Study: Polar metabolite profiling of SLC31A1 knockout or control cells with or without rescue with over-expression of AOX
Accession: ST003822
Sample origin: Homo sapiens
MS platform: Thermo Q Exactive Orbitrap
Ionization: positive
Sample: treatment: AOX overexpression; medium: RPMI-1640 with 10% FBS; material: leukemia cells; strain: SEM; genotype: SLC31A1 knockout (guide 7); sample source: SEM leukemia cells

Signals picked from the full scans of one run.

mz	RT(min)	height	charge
238.199	0.35	3.2e4	-
182.190	0.94	9.8e4	-
85.076	0.97	2.7e4	-
884.538	1.46	1.5e5	-
767.560	1.46	1.2e5	-
862.551	1.46	5.5e4	-
577.517	1.49	2.1e5	1
885.541	1.49	1.7e5	1
909.542	1.49	1.7e5	1
385.273	1.49	1.4e5	1
943.412	1.49	1.2e5	-
339.288	1.49	1.2e5	-
928.588	1.49	1.0e5	1
866.580	1.49	6.5e4	-
834.525	1.49	5.2e4	-
814.555	1.51	3.9e5	1
885.361	1.51	3.5e5	1
901.340	1.51	2.3e5	1
869.366	1.51	1.8e5	1
625.515	1.51	1.8e5	1
605.550	1.51	1.7e5	1
876.552	1.51	1.7e5	1
886.395	1.51	1.5e5	1
930.603	1.51	1.5e5	1
932.618	1.51	1.3e5	1
100.509	1.51	1.3e5	-
87.839	1.51	1.1e5	-
878.564	1.51	1.0e5	-
100.621	1.51	6.9e4	-
280.263	1.51	6.4e4	-
599.503	1.51	5.6e4	-
776.548	1.54	3.7e5	1
684.197	1.54	3.7e5	-
880.584	1.54	3.1e5	1
685.197	1.54	3.0e5	1
882.597	1.54	2.8e5	1
722.506	1.54	1.9e5	1
520.509	1.54	1.9e5	-
629.545	1.54	1.8e5	-
691.307	1.54	1.7e5	-
